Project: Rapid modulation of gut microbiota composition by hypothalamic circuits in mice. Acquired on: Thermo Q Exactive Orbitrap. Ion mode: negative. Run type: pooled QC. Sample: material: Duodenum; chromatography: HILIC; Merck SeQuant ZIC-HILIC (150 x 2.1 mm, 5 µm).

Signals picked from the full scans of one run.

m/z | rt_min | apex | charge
188.934 | 13.00 | 2.7e4 | -
245.984 | 13.05 | 8.9e5 | -
131.047 | 13.05 | 7.7e5 | -
68.996 | 13.05 | 3.4e5 | -
276.120 | 13.05 | 3.0e5 | -
248.922 | 13.05 | 2.6e5 | -
134.866 | 13.05 | 2.0e5 | -
339.116 | 13.05 | 1.8e5 | -
232.945 | 13.05 | 1.2e5 | -
371.267 | 13.05 | 1.1e5 | -
333.142 | 13.05 | 9.0e4 | -
413.179 | 13.05 | 8.6e4 | -
133.010 | 13.05 | 7.7e4 | -
116.930 | 13.05 | 7.1e4 | -
259.022 | 13.05 | 6.3e4 | -
308.099 | 13.05 | 3.0e4 | -
249.935 | 13.05 | 2.5e4 | -
233.078 | 13.11 | 2.6e5 | -
71.014 | 13.11 | 1.7e5 | -
83.026 | 13.11 | 1.2e5 | -
363.152 | 13.11 | 9.8e4 | -
437.252 | 13.11 | 7.7e4 | -
233.931 | 13.11 | 6.1e4 | -
130.959 | 13.11 | 5.1e4 | -
157.013 | 13.11 | 4.8e4 | -
254.926 | 13.11 | 3.1e4 | -
75.009 | 13.16 | 3.7e5 | -
268.079 | 13.16 | 1.8e5 | -
317.147 | 13.16 | 1.1e5 | -
126.032 | 13.16 | 9.4e4 | -
229.006 | 13.16 | 6.5e4 | -
174.042 | 13.16 | 5.2e4 | -
107.995 | 13.16 | 4.0e4 | -
142.983 | 13.16 | 3.6e4 | -
217.120 | 13.16 | 3.6e4 | -
172.063 | 13.16 | 3.3e4 | -
160.042 | 13.16 | 2.7e4 | -
160.045 | 13.16 | 2.7e4 | -
209.067 | 13.21 | 6.7e5 | -
246.110 | 13.21 | 5.6e5 | -
91.028 | 13.21 | 3.8e5 | -
102.021 | 13.21 | 3.2e5 | -
202.084 | 13.21 | 2.5e5 | -
158.083 | 13.21 | 2.3e5 | -
88.041 | 13.21 | 2.2e5 | -
309.105 | 13.21 | 1.9e5 | -
116.073 | 13.21 | 1.8e5 | -
146.029 | 13.21 | 1.7e5 | -
154.059 | 13.21 | 1.5e5 | -
114.057 | 13.21 | 1.3e5 | -
119.036 | 13.21 | 1.3e5 | -
187.098 | 13.21 | 1.1e5 | -
192.068 | 13.21 | 8.8e4 | -
113.026 | 13.21 | 7.9e4 | -
156.068 | 13.21 | 6.2e4 | -
102.958 | 13.21 | 6.2e4 | -
174.100 | 13.21 | 5.5e4 | -
190.055 | 13.21 | 5.5e4 | -
165.076 | 13.21 | 5.2e4 | -
181.073 | 13.21 | 5.2e4 | -
217.992 | 13.21 | 5.0e4 | -
178.052 | 13.21 | 4.5e4 | -
213.125 | 13.21 | 4.3e4 | -
243.171 | 13.21 | 4.0e4 | -
158.047 | 13.21 | 4.0e4 | -
186.935 | 13.21 | 3.6e4 | -
156.031 | 13.21 | 3.6e4 | -
366.215 | 13.21 | 3.2e4 | -
311.223 | 13.21 | 2.7e4 | -
267.146 | 13.27 | 8.8e5 | -
330.142 | 13.27 | 3.7e5 | -
188.069 | 13.27 | 3.0e5 | -
181.948 | 13.27 | 1.2e5 | -
180.974 | 13.27 | 1.2e5 | -
135.972 | 13.27 | 8.7e4 | -
119.948 | 13.27 | 7.3e4 | -
373.210 | 13.27 | 5.0e4 | -
159.973 | 13.27 | 4.6e4 | -
237.062 | 13.27 | 3.7e4 | -
154.052 | 13.27 | 3.3e4 | -
306.131 | 13.32 | 1.2e5 | -
317.110 | 13.32 | 1.2e5 | -
176.040 | 13.32 | 6.2e4 | -
129.033 | 13.32 | 5.2e4 | -
269.088 | 13.38 | 3.1e4 | -
354.073 | 13.43 | 2.1e5 | -
159.062 | 13.43 | 3.3e4 | -
151.041 | 13.43 | 3.0e4 | -
370.089 | 13.49 | 4.1e5 | -
91.028 | 13.49 | 4.0e5 | -
292.072 | 13.49 | 3.6e5 | -
816.309 | 13.49 | 3.0e5 | -
75.527 | 13.49 | 2.5e5 | -
333.059 | 13.49 | 2.4e5 | -
78.958 | 13.49 | 1.4e5 | -
294.069 | 13.49 | 1.1e5 | -
346.127 | 13.49 | 1.0e5 | -
295.228 | 13.49 | 3.8e4 | -
386.034 | 13.54 | 8.2e5 | 1
273.020 | 13.54 | 4.2e5 | 1
